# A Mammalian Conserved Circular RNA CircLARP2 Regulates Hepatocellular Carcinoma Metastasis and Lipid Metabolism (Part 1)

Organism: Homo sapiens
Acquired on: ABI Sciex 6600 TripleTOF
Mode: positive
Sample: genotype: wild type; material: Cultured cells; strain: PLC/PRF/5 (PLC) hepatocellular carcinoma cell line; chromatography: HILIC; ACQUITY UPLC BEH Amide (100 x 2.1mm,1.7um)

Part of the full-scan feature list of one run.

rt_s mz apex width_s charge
201 162.090 4.9e3 5 1
201 186.112 3.9e3 6 -
202 158.117 2.0e4 5 1
202 160.075 1.5e4 3 1
202 499.054 6.4e3 4 1
202 658.064 6.2e3 4 -
202 497.057 4.5e3 4 -
202 570.372 4.2e3 5 1
202 554.056 3.9e3 4 1
202 656.069 3.2e3 6 -
202 550.060 3.1e3 5 -
202 611.052 2.6e3 9 -
203 231.112 7.2e3 4 1
203 259.106 5.6e3 4 1
203 512.330 3.9e3 6 1
203 86.096 2.5e3 7 -
204 170.116 1.2e4 5 1
204 229.026 1.0e4 5 -
204 183.021 4.6e3 5 1
204 142.122 3.5e3 5 -
205 352.131 3.8e3 5 -
205 274.200 2.3e3 5 1
208 194.081 5.1e3 4 1
208 360.191 3.2e3 5 -
208 91.053 2.7e3 4 -
208 377.145 1.6e4 4 -
208 146.059 7.8e3 4 -
208 132.080 7.7e3 3 -
208 170.059 6.7e3 3 1
208 263.069 6.4e3 4 -
208 118.064 5.7e3 4 -
208 117.057 3.9e3 3 -
208 115.054 2.7e3 3 -
208 211.085 2.6e3 2 -
208 142.064 2.5e3 3 -
209 187.086 6.2e3 4 -
210 147.117 4.4e3 4 -
210 225.094 2.7e3 4 -
210 285.044 2.4e3 10 -
210 88.075 2.3e3 5 -
210 243.182 1.2e4 3 -
210 103.789 1.2e4 3 -
210 60.080 1.1e4 4 -
210 329.148 4.6e3 4 1
210 378.145 3.0e3 6 -
210 190.121 2.8e3 5 -
211 148.114 1.4e4 4 -
211 608.055 4.8e3 7 -
211 604.061 2.9e3 6 -
212 444.053 4.5e3 7 -
212 447.051 3.2e3 5 -
212 327.139 2.6e3 5 -
212 162.112 8.5e3 2 -
212 220.082 4.5e3 6 -
212 556.395 3.7e3 5 -
213 222.076 1.2e4 5 1
213 658.067 5.6e3 3 -
213 556.389 3.6e3 5 -
213 611.045 2.3e3 4 -
214 174.076 9.0e3 4 -
214 245.185 6.7e3 5 -
214 176.073 6.4e3 3 -
214 265.106 2.5e3 5 -
214 222.080 7.3e3 6 1
214 231.080 3.1e3 5 -
214 338.047 2.6e3 5 -
215 263.105 1.5e4 3 -
215 264.107 5.1e3 14 -
215 269.087 5.0e3 14 1
215 346.127 5.0e3 4 1
215 414.297 3.8e3 3 1
215 307.044 3.4e3 3 -
215 132.101 3.0e3 5 -
215 265.153 2.9e3 3 -
215 352.129 2.4e3 4 -
216 260.185 2.2e4 5 1
216 128.106 4.7e3 4 1
216 174.112 2.5e3 4 -
216 201.158 5.3e3 4 -
218 247.074 7.7e3 3 -
218 229.065 2.8e3 5 -
218 60.056 2.5e3 3 -
219 390.133 5.6e3 4 1
219 315.087 3.3e3 5 1
219 190.106 3.8e3 4 -
219 72.080 3.2e3 5 -
219 361.090 2.9e3 4 1
219 330.237 2.7e3 4 -
220 120.101 1.1e4 3 -
220 233.090 3.9e3 4 -
220 102.091 3.4e3 3 -
221 251.102 1.3e4 4 1
222 607.058 1.6e4 7 -
222 605.062 1.4e4 7 1
222 713.064 1.4e4 6 1
222 566.262 1.4e4 4 1
222 711.068 1.1e4 7 -
222 660.061 8.0e3 7 -
222 609.055 7.8e3 7 -
222 603.062 7.7e3 7 -
222 499.054 7.6e3 7 -
222 658.063 7.2e3 7 -
222 552.060 6.8e3 8 -
222 554.056 6.4e3 7 -
222 662.057 6.2e3 6 -
222 717.060 5.7e3 7 -
222 146.061 5.6e3 5 -
222 501.052 5.1e3 7 -
222 709.071 4.8e3 8 -
222 174.056 4.8e3 5 -
222 179.039 4.4e3 25 -
222 550.060 4.0e3 6 1
222 611.051 3.3e3 8 -
222 444.058 3.2e3 8 -
222 556.053 3.0e3 7 -
222 340.045 2.9e3 12 -
222 448.050 2.8e3 10 -
222 664.053 2.8e3 7 -
222 419.550 2.8e3 14 -
222 418.553 2.6e3 10 -
222 503.048 2.4e3 7 -
222 189.133 2.1e4 4 -
222 144.066 1.6e4 4 -
222 192.066 6.8e3 6 1
222 497.057 6.0e3 7 -
222 150.057 5.9e3 5 -
222 177.042 4.7e3 18 -
222 446.051 4.3e3 17 -
222 656.066 4.2e3 7 -
222 338.050 3.3e3 12 -
222 445.055 3.1e3 16 -
222 421.242 2.5e3 5 1
222 104.052 2.4e3 5 -
222 719.055 2.3e3 7 -
223 231.170 9.9e3 4 -
223 295.164 8.8e3 6 1
223 249.089 8.5e3 4 1
223 233.058 5.0e3 6 1
223 133.030 3.0e3 5 -
224 123.044 1.6e4 4 -
224 196.062 1.3e4 4 -
224 277.117 1.1e4 4 1
224 147.043 1.0e4 4 1
224 267.133 9.2e3 4 -
224 248.034 8.8e3 4 -
224 166.085 6.1e3 4 -
224 120.079 5.8e3 3 -
224 232.061 5.2e3 4 -
224 313.118 4.5e3 7 -
224 692.445 4.1e3 4 -
224 280.096 4.0e3 4 -
224 126.020 4.0e3 3 -
224 445.159 3.8e3 3 -
224 207.058 3.8e3 2 -
224 247.072 3.7e3 4 -
224 250.030 3.1e3 4 -
224 302.202 2.6e3 3 -
224 354.143 2.6e3 4 -
225 91.053 2.1e4 4 1
225 132.101 9.4e3 4 -
225 281.150 6.8e3 4 -
225 272.070 5.3e3 5 -
225 188.036 4.3e3 4 -
225 118.064 4.2e3 4 -
225 102.036 4.2e3 4 -
225 198.062 3.8e3 5 -
225 217.154 3.7e3 4 -
225 313.122 3.6e3 4 -
225 107.048 3.1e3 8 -
225 95.049 2.9e3 4 -
225 249.123 2.5e3 6 -
225 102.054 2.4e3 5 -
225 203.048 1.1e4 5 -
225 235.020 6.8e3 5 -
225 258.171 2.7e3 6 -
225 288.190 2.5e3 4 -
226 666.431 1.8e4 4 1
226 169.060 1.0e4 4 -
226 184.073 6.4e3 5 -
226 432.762 5.8e3 5 2
226 235.075 5.5e3 3 -
226 175.118 5.3e3 27 -
226 129.101 4.7e3 5 -
226 156.075 4.5e3 6 -
226 160.042 4.4e3 7 -
226 146.117 3.7e3 4 -
226 152.055 3.3e3 7 -
226 217.067 3.2e3 6 -
226 779.455 3.0e3 4 1
226 218.090 2.9e3 13 -
226 245.058 2.8e3 7 -
226 246.073 2.7e3 4 -
226 125.070 2.7e3 4 -
226 864.510 2.6e3 4 1
227 219.074 5.8e3 7 -
227 268.104 5.7e3 8 -
227 348.153 5.4e3 4 -
227 265.105 5.0e3 8 -
227 318.148 5.0e3 6 -
227 110.070 4.3e3 7 -
